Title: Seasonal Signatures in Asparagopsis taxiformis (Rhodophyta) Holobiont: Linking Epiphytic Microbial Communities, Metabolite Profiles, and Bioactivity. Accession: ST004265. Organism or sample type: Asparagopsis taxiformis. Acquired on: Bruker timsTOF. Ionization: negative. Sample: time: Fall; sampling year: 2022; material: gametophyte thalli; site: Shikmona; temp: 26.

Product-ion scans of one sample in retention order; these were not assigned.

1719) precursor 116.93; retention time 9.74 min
strong (>30%): 100.93 116.93

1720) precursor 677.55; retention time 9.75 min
strong (>30%): 126.90

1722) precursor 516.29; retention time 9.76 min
strong (>30%): 126.91 516.41

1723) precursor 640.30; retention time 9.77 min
strong (>30%): 126.90 162.10 507.93

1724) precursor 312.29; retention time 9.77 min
strong (>30%): 222.06

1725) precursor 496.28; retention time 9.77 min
strong (>30%): 363.18 364.19 433.26 434.26
medium (5-30%): 365.18

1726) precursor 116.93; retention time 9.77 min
strong (>30%): 100.93 116.93

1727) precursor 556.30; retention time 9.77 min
strong (>30%): 126.90 139.04 334.83 509.26

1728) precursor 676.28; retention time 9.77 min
strong (>30%): 126.91

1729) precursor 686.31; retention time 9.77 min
strong (>30%): 126.90 312.29 641.57
medium (5-30%): 313.30 456.27 476.28 496.28 516.29 540.27 642.58

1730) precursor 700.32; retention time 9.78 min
strong (>30%): 312.29 641.57
medium (5-30%): 264.99 313.30 456.27 476.28 496.28 497.29 516.29 642.58
weak (<5%): 126.91 285.00 305.00 314.30 436.26 477.28 517.29 540.27

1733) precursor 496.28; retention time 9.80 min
strong (>30%): 363.18 433.26
medium (5-30%): 167.04 333.28 364.19 365.18 365.19 417.29 434.26

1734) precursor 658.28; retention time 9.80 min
strong (>30%): 126.90 312.29 611.33
medium (5-30%): 284.26

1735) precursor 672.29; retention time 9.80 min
strong (>30%): 126.90 284.26
medium (5-30%): 282.28 283.28 284.30 285.26 361.10 448.25 468.25 469.25 611.32

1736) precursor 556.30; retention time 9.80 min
strong (>30%): 126.90 496.29

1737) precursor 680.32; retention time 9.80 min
strong (>30%): 126.91
medium (5-30%): 678.46

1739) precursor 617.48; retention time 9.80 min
strong (>30%): 126.90 363.19 531.37 601.44 602.45 617.49
medium (5-30%): 285.27 532.38

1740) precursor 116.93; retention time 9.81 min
strong (>30%): 100.93 116.93

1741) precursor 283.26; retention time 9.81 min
strong (>30%): 283.26
medium (5-30%): 221.07

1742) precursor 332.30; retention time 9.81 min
strong (>30%): 313.27 315.26

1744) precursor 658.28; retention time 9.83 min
strong (>30%): 126.91 312.29
medium (5-30%): 284.26 313.29 338.30

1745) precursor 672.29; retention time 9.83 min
strong (>30%): 126.90 282.28 284.26
medium (5-30%): 156.69 264.99 283.28 285.26 408.23 428.24 448.25 449.25 468.24 468.25 469.25 488.26 496.60 611.34

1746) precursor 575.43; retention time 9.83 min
strong (>30%): 241.22 575.44
medium (5-30%): 126.90 242.22 333.21
weak (<5%): 227.19 402.51 575.36

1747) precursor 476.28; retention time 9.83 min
strong (>30%): 416.26

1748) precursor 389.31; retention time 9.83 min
strong (>30%): 330.29

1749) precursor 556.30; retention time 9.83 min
strong (>30%): 126.90 226.84 496.29

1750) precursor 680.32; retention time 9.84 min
strong (>30%): 126.91
medium (5-30%): 473.28 634.59

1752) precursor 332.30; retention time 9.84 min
strong (>30%): 331.29

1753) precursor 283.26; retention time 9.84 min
strong (>30%): 283.26
weak (<5%): 239.08

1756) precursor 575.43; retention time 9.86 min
strong (>30%): 241.22 575.43
medium (5-30%): 242.22 333.21
weak (<5%): 126.91 227.20 241.19 243.22 334.21

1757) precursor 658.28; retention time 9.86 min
strong (>30%): 126.90 284.26 312.29 314.30 322.00

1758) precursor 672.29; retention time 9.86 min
strong (>30%): 126.90 282.28 284.26 285.26 448.25
medium (5-30%): 256.24 265.00 428.23 429.25 468.25 473.28 488.26 593.32 611.33

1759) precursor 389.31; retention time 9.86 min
strong (>30%): 329.29

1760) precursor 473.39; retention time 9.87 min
strong (>30%): 473.39
medium (5-30%): 473.28

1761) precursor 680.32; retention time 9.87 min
strong (>30%): 126.91
medium (5-30%): 473.28

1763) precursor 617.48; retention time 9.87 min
strong (>30%): 126.90 283.26 284.27 363.19 531.37 531.38 601.45 617.48
medium (5-30%): 285.27 286.27 532.37 533.37 602.46

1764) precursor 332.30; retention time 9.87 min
strong (>30%): 285.27

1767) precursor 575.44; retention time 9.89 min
strong (>30%): 241.22 575.43
medium (5-30%): 242.22 333.21
weak (<5%): 126.90 269.24 334.21 351.23 367.15 509.26 526.28

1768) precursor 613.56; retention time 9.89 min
strong (>30%): 283.26
medium (5-30%): 284.27
weak (<5%): 285.27 533.35 533.35 534.35

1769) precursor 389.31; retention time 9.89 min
strong (>30%): 329.29

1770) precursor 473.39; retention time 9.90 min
strong (>30%): 473.39
medium (5-30%): 219.09 473.28

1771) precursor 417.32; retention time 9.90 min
strong (>30%): 133.00 339.23

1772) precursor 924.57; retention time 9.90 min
strong (>30%): 283.26
medium (5-30%): 126.90 284.27
weak (<5%): 285.27 312.29

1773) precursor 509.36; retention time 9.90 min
strong (>30%): 126.90 138.06 363.18 364.18

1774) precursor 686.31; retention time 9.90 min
strong (>30%): 312.29 641.57
medium (5-30%): 126.90 134.89 264.99 313.30 391.02 396.27 456.27 457.27 476.28 477.27 496.28 516.29 540.27 642.58
weak (<5%): 314.30 517.30

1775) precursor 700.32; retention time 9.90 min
strong (>30%): 312.29 641.57
medium (5-30%): 313.29 456.27 476.28 496.28 516.29 642.57
weak (<5%): 126.91 264.99 305.00 436.26 457.27 477.28 497.28 517.29 540.27 560.27

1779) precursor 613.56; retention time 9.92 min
strong (>30%): 283.26
medium (5-30%): 284.27
weak (<5%): 285.27 533.35 534.36 535.35

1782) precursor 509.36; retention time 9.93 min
strong (>30%): 255.94 509.26

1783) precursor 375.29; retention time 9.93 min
strong (>30%): 126.90

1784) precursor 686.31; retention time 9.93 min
strong (>30%): 312.29 516.29 641.57 642.58
medium (5-30%): 126.91 134.89 305.00 313.29 314.30 391.02 426.28 436.27 456.26 456.27 476.28 477.28 496.28 497.29

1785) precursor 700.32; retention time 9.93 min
strong (>30%): 312.29 641.57
medium (5-30%): 264.99 313.29 456.27 476.28 496.28 497.29 516.29 540.27 642.58
weak (<5%): 285.00 305.00 436.26 457.28 477.28 517.29 580.29

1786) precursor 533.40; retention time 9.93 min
strong (>30%): 473.38 474.39
medium (5-30%): 475.39
weak (<5%): 126.90 219.09 387.28 458.35 473.33 474.43 533.35

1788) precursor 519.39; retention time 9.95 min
strong (>30%): 473.39
medium (5-30%): 126.91 474.39 475.38
weak (<5%): 329.29

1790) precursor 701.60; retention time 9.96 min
strong (>30%): 312.29 641.57 642.57
medium (5-30%): 313.30 456.27 476.27 496.28 516.29 540.27 643.58
weak (<5%): 126.90 305.01 314.30 436.26 457.27 477.28 497.29 517.29

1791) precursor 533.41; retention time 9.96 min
strong (>30%): 473.39 474.39
medium (5-30%): 126.90 475.38 533.35
weak (<5%): 219.09 329.29 387.28

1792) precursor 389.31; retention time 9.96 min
strong (>30%): 329.29 330.29

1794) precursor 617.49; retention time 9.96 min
strong (>30%): 126.91 283.27 363.19 531.37 601.45
medium (5-30%): 284.27 285.27 364.19 365.19 532.37 533.38 602.46 603.45 617.49

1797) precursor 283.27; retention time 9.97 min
strong (>30%): 283.26
weak (<5%): 283.00 283.29

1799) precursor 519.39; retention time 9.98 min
strong (>30%): 473.39 474.39
medium (5-30%): 475.38
weak (<5%): 457.35

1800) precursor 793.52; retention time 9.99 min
strong (>30%): 126.91 793.51

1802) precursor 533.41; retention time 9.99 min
strong (>30%): 473.39 474.39
medium (5-30%): 126.91 475.39
weak (<5%): 312.29 387.27 457.35 469.35 474.31 533.35

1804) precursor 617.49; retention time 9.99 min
strong (>30%): 363.19 531.37 532.37 601.45 602.45 617.48
medium (5-30%): 283.26 284.27 285.28 286.27 364.19 365.18 531.43 533.37 581.40 603.46

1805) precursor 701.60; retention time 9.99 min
strong (>30%): 312.29 641.57 642.58
medium (5-30%): 285.00 313.29 456.27 476.27 496.28 516.28 516.29 517.29 643.57
weak (<5%): 305.00 477.28 497.29 540.27 560.28 642.53

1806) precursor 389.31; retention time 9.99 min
strong (>30%): 329.28

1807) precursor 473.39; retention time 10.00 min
strong (>30%): 473.38
medium (5-30%): 205.16 219.09 387.28 412.21 429.33 457.35

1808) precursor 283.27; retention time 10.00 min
strong (>30%): 283.26
weak (<5%): 221.07

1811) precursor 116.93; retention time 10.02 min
strong (>30%): 100.93 116.93
medium (5-30%): 100.93

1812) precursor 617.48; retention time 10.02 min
strong (>30%): 126.91 363.19 531.37 601.45 617.48
medium (5-30%): 213.19 255.23 283.27 284.27 364.19 532.37 533.38 568.16 602.46 603.45

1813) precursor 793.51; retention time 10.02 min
strong (>30%): 126.91 793.51
medium (5-30%): 265.82 663.40 665.40 793.47

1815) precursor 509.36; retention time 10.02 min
strong (>30%): 126.90 166.05 433.27 509.26

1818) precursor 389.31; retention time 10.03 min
strong (>30%): 329.29

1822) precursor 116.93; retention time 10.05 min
strong (>30%): 116.93
medium (5-30%): 100.93

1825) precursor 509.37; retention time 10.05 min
strong (>30%): 138.05 509.26

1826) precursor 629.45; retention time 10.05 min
strong (>30%): 116.93 126.90 255.23 629.45
medium (5-30%): 253.22 468.32
